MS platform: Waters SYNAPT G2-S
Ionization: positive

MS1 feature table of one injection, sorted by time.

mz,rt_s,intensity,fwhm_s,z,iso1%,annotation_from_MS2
769.481,607,7.0e3,42,-,-,
706.937,607,6.8e3,34,3,111,
752.274,607,5.7e3,30,-,-,
734.283,607,5.7e3,25,-,-,
763.298,607,5.7e3,38,-,-,
661.422,607,5.3e3,71,-,-,
800.006,607,5.3e3,33,-,-,
757.886,607,5.0e3,34,-,-,
710.259,607,5.0e3,16,-,-,
805.109,607,4.9e3,17,-,-,
759.492,607,4.7e3,50,-,-,
847.539,607,4.4e3,33,-,-,
778.496,611,1.1e4,47,-,-,
787.506,611,8.2e3,30,-,-,
739.479,611,7.5e3,21,-,-,
681.434,611,7.2e3,63,-,-,
694.929,611,6.6e3,46,-,-,
848.538,611,5.8e3,42,-,-,
790.509,611,5.6e3,33,-,-,
777.988,611,5.3e3,26,-,-,
670.430,611,5.0e3,33,-,-,
740.474,615,9.2e3,65,-,-,
836.531,615,6.8e3,34,-,-,
824.526,615,6.6e3,34,-,-,
725.453,615,6.2e3,33,-,-,
807.520,615,5.9e3,76,-,-,
723.852,620,6.8e3,51,-,-,
756.485,620,6.4e3,63,-,-,
789.503,620,6.3e3,55,-,-,
669.426,620,6.0e3,33,-,-,
664.425,620,6.0e3,55,-,-,
715.046,620,5.9e3,29,-,-,
753.267,620,5.6e3,46,-,-,
693.937,620,5.4e3,24,-,-,
845.539,620,5.1e3,24,-,-,
744.663,620,4.8e3,22,-,-,
753.069,620,4.8e3,22,-,-,
685.093,620,4.6e3,50,-,-,
730.467,623,8.6e3,47,-,-,
694.442,623,8.1e3,26,-,-,
770.475,623,6.6e3,38,-,-,
784.495,623,6.0e3,41,-,-,
641.399,623,5.6e3,21,-,-,
813.521,623,5.5e3,43,-,-,
684.840,623,5.1e3,21,-,-,
735.656,623,5.1e3,22,-,-,
773.680,623,5.1e3,29,-,-,
752.873,623,4.5e3,17,-,-,
705.257,623,4.3e3,17,-,-,
760.471,623,3.4e3,96,-,-,
717.792,623,3.3e3,62,-,-,
773.493,628,7.9e3,33,-,-,
685.627,628,6.6e3,24,-,-,
709.435,628,6.6e3,58,-,-,
697.264,628,6.0e3,24,-,-,
807.507,628,5.7e3,41,-,-,
672.429,628,5.4e3,29,-,-,
675.248,628,4.8e3,17,-,-,
747.268,628,4.6e3,21,-,-,
817.510,628,4.5e3,33,-,-,
764.089,628,4.0e3,22,-,-,
762.501,628,3.7e3,55,-,-,
746.274,628,3.7e3,34,-,-,
673.425,632,6.1e3,16,-,-,
829.521,632,5.7e3,58,-,-,
667.417,632,5.1e3,41,-,-,
714.112,632,4.6e3,21,-,-,
744.481,632,4.5e3,41,-,-,
734.272,632,4.0e3,21,-,-,
725.466,637,8.0e3,29,-,-,
650.410,637,7.0e3,29,-,-,
679.430,637,6.6e3,29,-,-,
777.485,637,6.1e3,45,-,-,
729.654,637,5.9e3,29,-,-,
796.900,637,5.1e3,41,-,-,
689.931,637,5.0e3,24,-,-,
755.679,637,5.0e3,21,-,-,
688.441,637,4.9e3,29,-,-,
758.875,637,4.9e3,41,-,-,
695.450,637,4.9e3,53,-,-,
685.425,637,4.5e3,16,-,-,
746.074,637,4.1e3,17,-,-,
752.976,637,3.3e3,38,-,-,
799.517,637,3.2e3,46,-,-,
708.459,640,5.5e3,50,-,-,
763.476,640,5.0e3,50,-,-,
796.518,640,5.0e3,34,1,58,
651.397,640,4.6e3,21,-,-,
785.095,640,4.3e3,29,-,-,
746.873,640,4.3e3,24,-,-,
689.765,640,4.1e3,21,-,-,
765.498,640,4.1e3,41,-,-,
701.436,640,4.0e3,70,-,-,
849.541,640,3.8e3,63,-,-,
748.296,640,3.8e3,21,-,-,
709.047,640,3.7e3,29,-,-,
775.892,640,3.7e3,21,-,-,
745.300,640,3.7e3,26,-,-,
706.773,640,3.6e3,29,-,-,
755.881,640,3.6e3,21,-,-,
767.084,640,3.3e3,24,-,-,
758.567,644,7.9e3,29,1,60,
780.550,644,6.0e3,24,-,-,
779.496,644,5.6e3,25,-,-,
711.457,644,4.7e3,53,-,-,
800.508,644,4.6e3,58,-,-,
742.470,644,4.5e3,58,-,-,
843.535,644,4.4e3,26,-,-,
716.463,644,4.4e3,58,-,-,
671.428,644,4.2e3,38,-,-,
706.943,644,4.1e3,33,-,-,
750.071,644,3.4e3,33,-,-,
686.423,644,3.3e3,29,-,-,
779.287,644,3.2e3,29,-,-,
745.479,649,5.0e3,38,-,-,
757.683,649,4.3e3,29,-,-,
736.478,649,4.0e3,33,-,-,
652.414,649,3.7e3,36,-,-,
802.501,649,3.7e3,46,-,-,
745.881,649,3.4e3,58,-,-,
740.969,649,3.4e3,33,-,-,
733.788,649,3.2e3,46,-,-,
691.440,652,5.0e3,22,-,-,
702.452,652,5.0e3,29,-,-,
757.489,652,4.9e3,45,-,-,
729.472,652,4.1e3,25,-,-,
824.526,652,3.9e3,53,-,-,
760.497,652,3.7e3,29,-,-,
692.097,652,3.6e3,34,-,-,
683.439,652,3.5e3,62,2,89,
719.277,652,3.5e3,17,-,-,
727.481,652,3.4e3,29,-,-,
845.541,652,3.3e3,37,-,-,
729.260,657,3.9e3,29,-,-,
777.507,657,3.8e3,17,-,-,
751.976,657,3.7e3,53,2,130,
755.484,657,3.6e3,29,-,-,
738.456,657,3.6e3,58,-,-,
697.427,657,3.5e3,46,-,-,
798.520,657,3.4e3,46,-,-,
730.953,657,3.3e3,29,-,-,
718.458,661,5.1e3,62,-,-,
714.457,661,4.6e3,46,-,-,
653.416,661,4.0e3,29,-,-,
687.425,661,3.4e3,33,-,-,
762.483,661,3.3e3,42,-,-,
837.533,661,3.2e3,46,-,-,
732.466,666,6.3e3,58,-,-,
728.470,666,5.6e3,50,-,-,
722.471,666,4.7e3,37,-,-,
763.491,666,4.5e3,46,-,-,
741.475,666,4.5e3,54,-,-,
789.507,666,4.1e3,34,-,-,
697.447,666,3.6e3,45,-,-,
680.438,666,3.5e3,42,-,-,
780.503,669,3.8e3,37,-,-,
722.455,669,3.2e3,29,-,-,
790.499,673,4.7e3,54,-,-,
750.480,673,3.9e3,24,-,-,
676.429,678,3.4e3,49,-,-,
704.449,681,5.0e3,17,-,-,
709.458,681,3.9e3,63,-,-,
694.440,686,3.8e3,46,-,-,
743.484,690,3.4e3,75,-,-,
727.466,695,3.5e3,54,-,-,
786.501,695,3.4e3,37,-,-,
708.450,698,3.2e3,29,-,-,
747.478,698,3.2e3,44,-,-,
685.434,702,6.7e3,58,1,49,
830.531,702,5.1e3,29,-,-,
754.491,702,3.2e3,90,-,-,
124.087,793,1.4e4,61,-,-,C6H10N3+
103.956,796,2.1e4,17,-,-,
144.982,796,1.3e4,17,-,-,
105.954,796,9.7e3,22,-,-,
146.981,796,4.6e3,22,-,-,
158.964,801,4.6e3,33,-,-,
744.466,805,1.0e4,14,-,-,
806.566,805,9.2e3,17,-,-,
230.140,805,9.0e3,21,-,-,
723.457,805,7.8e3,29,-,-,
745.356,805,7.6e3,26,-,-,
741.472,805,7.2e3,26,-,-,
786.821,805,6.2e3,17,-,-,
760.583,805,6.0e3,17,-,-,
778.488,805,5.2e3,17,-,-,
780.604,805,5.1e3,22,-,-,
730.957,805,5.1e3,33,-,-,
751.363,805,4.4e3,26,-,-,
756.480,805,3.8e3,21,-,-,
108.962,814,4.8e3,15,-,-,
109.969,814,3.4e3,20,-,-,
113.964,817,5.3e4,40,1,5,
141.959,817,1.1e4,32,-,-,
111.969,817,3.3e3,35,-,-,
241.884,822,8.0e3,17,1,25,
213.889,822,5.0e3,24,-,-,
184.885,822,3.6e3,20,-,-,
131.930,826,3.4e3,20,-,-,
137.988,842,2.4e4,51,1,8,
